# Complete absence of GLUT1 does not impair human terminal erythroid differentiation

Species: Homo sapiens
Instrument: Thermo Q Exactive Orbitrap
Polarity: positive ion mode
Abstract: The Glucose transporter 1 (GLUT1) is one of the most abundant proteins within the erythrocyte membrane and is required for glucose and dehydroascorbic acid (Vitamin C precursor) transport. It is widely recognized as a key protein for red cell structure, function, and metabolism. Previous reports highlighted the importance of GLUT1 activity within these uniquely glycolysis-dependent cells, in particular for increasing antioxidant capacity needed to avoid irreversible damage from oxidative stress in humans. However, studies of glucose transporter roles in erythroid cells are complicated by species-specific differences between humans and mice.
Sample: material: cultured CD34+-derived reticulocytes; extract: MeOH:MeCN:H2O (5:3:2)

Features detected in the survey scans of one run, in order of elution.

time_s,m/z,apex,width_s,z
163,71.0612,1.9e4,4,-
163,138.1025,1.9e4,6,-
163,138.0661,1.8e4,6,-
163,96.0562,1.6e4,4,-
163,161.0821,1.5e4,10,-
163,149.0822,1.3e4,10,-
163,125.1075,1.1e4,9,-
163,438.2974,1.1e4,5,-
163,152.1182,1.0e4,4,-
163,114.1029,9.8e3,3,-
163,115.0505,9.1e3,4,-
163,100.0398,8.6e3,4,-
163,111.0557,8.6e3,32,-
163,839.6336,7.8e3,9,-
163,781.0518,7.6e3,10,-
163,148.0967,6.5e3,13,-
164,81.0455,2.2e5,4,1
164,99.0558,1.3e5,4,-
164,72.0690,8.9e4,5,-
164,163.0977,5.3e4,4,-
164,82.0533,2.4e4,4,-
164,124.0507,2.2e4,5,-
164,68.0504,1.9e4,4,-
164,75.0561,8.9e3,4,-
164,117.0661,8.5e3,4,-
164,84.0563,7.0e3,4,-
164,775.6027,6.4e3,16,-
164,140.0817,1.2e5,4,1
164,179.0926,8.1e4,8,-
164,122.0715,5.4e4,5,-
164,353.2658,1.7e4,2,-
164,354.3360,1.4e4,3,-
164,385.3459,1.2e4,2,-
164,834.6511,1.2e4,21,-
164,431.3516,9.6e3,6,-
164,135.0790,8.0e3,8,-
164,420.3185,7.4e3,8,-
165,85.0767,2.1e5,3,-
165,100.0636,1.6e5,5,-
165,126.1027,8.5e4,4,-
165,87.0923,8.4e4,3,-
165,97.0765,4.2e4,5,-
165,110.0716,3.7e4,4,-
165,109.0764,2.5e4,6,-
165,110.5221,2.4e4,30,-
165,70.0660,2.3e4,6,-
165,99.0922,2.2e4,5,-
165,760.1988,1.9e4,8,-
165,101.1078,1.4e4,4,-
165,150.1025,1.2e4,5,-
165,377.1964,1.2e4,9,-
165,762.1985,1.1e4,11,1
165,795.0671,7.8e3,15,-
165,453.3339,7.1e3,3,-
165,880.4737,7.0e3,21,-
165,277.9099,6.8e3,20,-
165,252.8761,6.3e3,14,-
165,99.5128,1.9e4,42,-
165,399.1783,9.9e3,8,-
165,837.6815,8.5e3,26,-
165,775.6385,7.9e3,33,-
165,130.0500,5.5e3,6,-
166,256.2631,1.3e5,2,1
166,837.6186,1.0e4,27,-
166,797.5852,8.8e3,22,-
166,297.2403,6.0e3,9,-
166,753.5905,5.8e3,6,-
166,761.2003,1.2e4,10,-
166,181.0143,5.9e3,16,-
167,182.9617,3.7e4,42,-
167,407.3515,2.1e4,4,-
167,461.3231,1.7e4,2,-
167,464.3131,1.7e4,6,-
167,96.9223,1.6e4,31,-
167,783.0666,1.0e4,28,-
167,336.3104,9.4e3,11,-
167,111.5220,8.8e3,17,-
167,842.5220,7.5e3,24,-
167,749.6227,7.0e3,4,-
167,248.0587,5.6e3,3,-
167,866.5356,5.5e3,4,-
167,441.2970,3.7e4,10,1
167,184.8888,2.7e4,30,-
167,548.3334,2.5e4,4,-
167,663.4527,1.8e4,14,-
167,200.9722,1.5e4,35,-
167,368.4248,1.5e4,13,-
167,443.2044,9.4e3,6,-
167,824.5504,8.3e3,19,-
167,206.0668,8.3e3,83,-
167,242.9252,8.1e3,28,-
167,814.6852,7.7e3,27,1
167,319.2841,7.6e3,7,-
167,629.1942,7.1e3,15,-
167,816.6444,6.6e3,7,-
167,864.5252,6.4e3,13,-
167,304.8940,5.9e3,5,-
167,916.5246,5.5e3,4,-
168,282.2789,1.3e5,2,1
168,584.4725,3.9e4,4,1
168,110.5221,3.0e4,3,-
168,222.1123,1.3e4,36,-
168,685.4347,1.1e4,17,-
168,128.9509,1.0e4,37,-
168,464.3729,8.6e3,8,-
168,381.3291,8.5e3,70,-
168,87.0047,7.7e3,6,-
168,242.8474,7.2e3,19,-
168,790.6215,6.4e3,14,-
168,457.2712,5.6e3,3,-
169,419.3150,3.2e4,10,-
169,270.2788,2.1e4,2,-
169,178.9905,2.1e4,38,-
169,218.9196,1.8e4,29,-
169,421.2225,1.6e4,8,-
169,249.9150,1.5e4,30,-
169,261.0877,1.2e4,44,-
169,782.6016,1.1e4,8,-
169,407.7555,1.1e4,19,-
169,140.9512,9.3e3,29,-
169,705.5888,8.5e3,38,-
169,196.0167,7.7e3,12,-
169,416.2670,6.7e3,6,-
169,709.5143,6.6e3,10,-
169,430.3218,6.0e3,4,-
169,174.9568,5.6e3,10,-
169,540.4465,6.3e4,5,1
169,465.2489,1.4e4,8,-
169,97.5149,1.0e4,30,-
170,496.4202,8.7e4,5,-
170,87.0924,3.9e4,4,-
170,128.1183,1.9e4,4,-
170,71.0612,1.5e4,16,-
170,460.2934,9.8e3,8,-
170,150.1026,9.2e3,6,-
170,68.9944,8.1e3,31,-
170,140.1182,7.3e3,6,-
170,101.1078,6.0e3,3,-
170,297.1693,1.5e4,2,-
170,99.0142,1.2e4,14,-
170,111.5221,9.6e3,5,-
170,232.8966,5.5e3,5,-
171,100.0636,1.6e5,5,-
171,72.0691,1.1e5,5,-
171,68.0504,1.6e4,7,-
171,436.3993,1.2e4,4,-
171,100.5105,7.9e3,21,-
171,408.3679,1.3e5,5,1
171,413.3233,4.8e4,5,1
171,391.3413,3.7e4,5,1
171,195.1227,2.2e4,5,-
171,672.5248,1.6e4,2,-
171,135.0665,9.3e3,20,-
171,545.4021,6.9e3,4,-
172,151.0964,6.1e4,4,-
172,354.3361,3.1e4,3,-
172,376.3183,3.0e4,3,1
172,497.4237,2.8e4,5,-
172,347.3152,2.8e4,5,1
172,501.3757,1.8e4,5,-
172,131.9298,1.4e4,32,-
172,206.8938,1.2e4,23,-
172,239.1487,8.4e3,6,-
172,186.9809,7.9e3,25,-
172,190.9668,7.8e3,11,-
172,140.9035,6.8e3,11,-
172,195.9934,6.7e3,10,-
172,123.0793,2.2e5,3,-
172,82.0533,1.7e5,3,-
172,452.3941,1.1e5,5,1
172,369.2972,8.4e4,5,1
172,364.3417,7.2e4,5,1
172,457.3495,5.5e4,5,1
172,325.2710,4.0e4,5,1
172,628.4989,2.6e4,2,1
172,429.3184,2.2e4,9,-
172,473.3445,2.1e4,9,-
172,619.3092,1.9e4,8,1
172,575.2831,1.9e4,9,-
172,107.0707,1.9e4,5,-
172,392.3729,1.4e4,4,-
172,512.4154,1.3e4,17,-
172,517.3704,1.2e4,9,-
172,348.3469,1.0e4,4,-
172,99.0142,9.5e3,16,-
172,663.3354,9.4e3,8,-
172,504.3197,9.1e3,8,-
172,561.3967,6.9e3,6,-
172,213.1462,6.0e3,12,-
172,779.5754,5.9e3,2,-
173,85.0767,1.5e5,3,-
173,98.0718,5.6e4,4,-
173,97.0766,3.4e4,4,-
173,878.5770,1.9e4,2,-
173,96.0562,1.8e4,7,-
173,708.5106,1.3e4,14,-
173,107.0608,9.6e3,5,-
173,556.4414,9.2e3,15,-
173,152.0818,9.0e3,3,-
173,204.1230,7.7e3,16,-
173,121.0637,7.1e3,6,-
173,775.6023,5.9e3,4,-
173,110.5221,3.3e4,7,-
173,77.9995,9.8e3,31,-
174,687.1814,6.3e3,4,-
174,367.3357,2.7e4,5,1
174,107.9672,1.5e4,18,-
174,834.5233,9.7e3,2,-
174,339.1574,9.7e3,7,-
174,595.4327,9.5e3,3,-
175,80.9486,2.0e5,30,-
175,182.9851,7.4e4,34,-
175,82.9456,6.4e4,30,-
175,162.9069,4.2e4,29,-
175,172.9563,3.6e4,31,-
175,200.9956,3.1e4,20,-
175,174.9534,1.1e4,25,-
175,680.4795,9.7e3,16,-
175,138.9064,9.3e3,21,-
175,304.8941,8.0e3,5,-
175,686.1792,7.1e3,5,-
175,208.8908,7.0e3,22,-
175,130.5334,6.6e3,15,-
175,91.5053,5.9e3,7,-
175,163.9070,5.6e3,3,-
175,431.3840,7.2e4,3,-
175,520.3392,5.4e4,6,1
175,357.1467,5.3e4,14,1
175,141.9586,3.9e4,36,-
175,198.1852,2.8e4,3,-
175,266.1724,2.0e4,2,-
175,159.9692,1.8e4,21,-
175,415.1052,9.7e3,7,-
175,170.1539,7.9e3,24,-
175,213.9827,7.7e3,23,-
175,118.0654,7.2e3,4,-
175,425.1339,6.8e3,5,-
175,789.5247,6.2e3,5,-
175,252.8762,5.6e3,3,-
176,408.3081,1.5e5,3,1
176,228.1958,1.4e5,3,1
176,226.1800,1.0e5,3,-
176,244.1906,9.8e4,3,1
176,209.1536,4.8e4,2,-
176,250.1776,4.4e4,3,-
176,221.1749,3.1e4,3,-
176,190.9018,2.1e4,17,-
176,193.1587,2.0e4,3,-
176,208.1695,1.9e4,2,-
176,163.1481,1.8e4,2,-
176,199.0939,8.0e3,34,-
176,144.1019,6.8e3,31,-
176,205.0170,3.8e4,33,-
176,729.4914,1.4e4,3,-
176,142.1106,1.2e4,56,-
176,113.1158,6.0e3,45,-
176,215.0889,5.5e3,10,-
177,184.0579,1.2e5,37,-
177,714.4815,1.6e4,2,3
177,497.2790,1.2e4,4,-
177,207.0175,8.7e3,36,-
177,355.2815,5.5e3,6,-
177,487.2308,2.3e4,3,-
177,699.8065,1.8e4,3,3
177,531.2568,1.5e4,12,-
177,790.2472,1.4e4,7,-
177,791.2479,1.3e4,6,1
177,111.5223,9.1e3,11,-
177,686.4373,8.6e3,3,-
177,231.1432,7.2e3,28,-
177,117.1026,7.2e3,54,-
178,816.5868,1.1e5,3,-
178,790.5711,6.7e4,3,1
178,818.6010,6.2e4,4,-
178,756.5506,5.9e4,3,1
178,809.5852,3.9e4,5,-
178,542.3213,3.4e4,7,1
178,393.2193,2.9e4,3,-
178,685.1309,1.6e4,3,3
178,395.2198,1.1e4,3,-
178,687.1165,8.4e3,2,-
178,793.5909,8.0e3,3,-
178,858.5973,7.5e3,5,-
178,804.5851,7.1e3,7,-
178,269.0741,5.9e3,9,-
178,141.0715,5.8e3,3,-
178,152.0818,5.6e3,3,-
178,179.0926,4.9e4,4,-
178,123.0793,3.3e4,6,-
178,303.2890,1.5e4,4,-
178,138.0661,9.3e3,6,-
178,740.5524,8.4e3,2,-
178,334.3101,6.4e3,4,-
178,212.1360,6.1e3,8,-
178,114.0665,5.5e3,8,-
179,670.4557,3.1e4,2,3
179,423.3463,1.4e4,3,-
179,267.1564,7.0e3,23,-
179,655.7801,2.2e4,2,3
179,657.4305,1.6e4,2,3
179,553.7242,1.5e4,2,-
180,158.9640,4.1e4,6,-
180,587.5138,3.1e4,3,1
180,609.4959,2.6e4,4,1
180,641.1047,2.4e4,2,3
180,539.0491,1.6e4,2,3
180,643.0908,1.4e4,2,-
180,184.1444,8.0e3,22,-
180,517.3437,7.0e3,2,-
180,190.9667,6.7e3,3,-
180,350.3261,5.8e3,7,-
180,298.0818,5.8e3,13,-
180,206.8938,5.8e3,3,-
180,171.1379,5.4e3,6,-
180,383.3303,9.4e4,4,1
180,326.2838,8.9e4,5,1
180,593.4168,6.3e4,4,1
180,226.9512,4.7e4,5,-
180,216.9225,3.3e4,5,-
180,110.5221,2.4e4,7,-
180,328.3205,2.0e4,2,-
180,628.4155,1.3e4,2,-
180,350.3025,1.1e4,2,-
180,185.0613,9.1e3,34,-
180,526.0258,8.7e3,2,-
180,218.9196,8.4e3,6,-
180,283.2628,6.2e3,10,-
180,138.9064,5.7e3,3,-
181,571.4351,2.7e4,4,1
181,338.3412,2.0e4,4,-
181,626.4291,1.9e4,2,3
181,778.0448,1.0e4,2,-
182,100.0636,1.2e5,7,-
182,85.0767,8.8e4,2,-
182,72.0690,8.3e4,6,-
182,406.3285,2.8e4,4,1
182,755.5300,2.7e4,3,-
182,612.0883,1.8e4,3,-
182,384.3469,1.7e4,3,-
182,259.1691,1.1e4,3,-
182,613.7397,9.8e3,2,-
182,200.2008,7.9e3,59,-
182,186.9808,6.8e3,6,-
182,172.1524,6.4e3,16,-
182,129.1024,5.6e3,10,-
182,481.1571,5.6e3,7,-
182,81.0454,2.2e5,2,1
182,955.5889,4.6e4,2,1
182,409.3307,3.7e4,3,-
182,163.0977,3.5e4,4,-
182,395.3151,3.0e4,2,-
182,87.0923,2.8e4,3,-
182,417.2969,2.5e4,2,-
182,431.3126,2.4e4,2,-
182,760.1988,2.0e4,7,1
182,950.6340,1.6e4,2,-
182,597.4125,1.5e4,2,3
182,96.0562,1.4e4,7,-
182,425.3235,1.2e4,3,-
182,580.3608,9.6e3,7,-
182,112.0509,9.1e3,6,-
182,716.2284,8.5e3,3,-
182,684.2020,6.9e3,10,-
182,717.2290,6.7e3,4,-
182,570.4562,6.5e3,8,-
182,97.0402,5.6e3,5,-
183,733.5170,4.1e4,2,2
183,953.5726,1.0e4,3,-
183,225.1960,5.5e3,4,-
183,249.1846,3.7e4,3,-
183,356.2789,2.4e4,2,-
183,582.7383,9.5e3,2,-
183,265.1794,8.1e3,2,-
183,686.1790,6.9e3,4,-
183,295.0899,5.6e3,5,-
183,281.1648,5.6e3,6,-
183,125.1074,5.4e3,3,-
184,385.3460,5.9e4,4,1
184,711.5040,4.9e4,3,2
184,403.3567,1.7e4,4,-
184,713.9818,1.6e4,3,2
184,584.3886,7.2e3,2,-
184,425.3383,1.7e5,3,1
184,689.4911,5.9e4,3,2
184,281.0508,4.2e4,6,-
184,583.3419,3.5e4,2,-
184,564.1961,2.9e4,6,1
184,519.1386,2.1e4,6,1
184,299.0613,1.2e4,7,-
184,352.2993,1.2e4,5,-
184,188.0920,6.6e3,8,-
185,541.1203,5.1e4,5,1
185,557.0941,4.0e4,6,1
185,455.3489,2.7e4,4,1
185,415.0362,1.3e4,4,-
185,466.3646,1.2e4,3,-
185,415.3564,1.1e4,4,-
185,503.1071,9.7e3,6,-
185,267.0585,7.7e3,14,-
185,753.5591,7.5e3,9,-
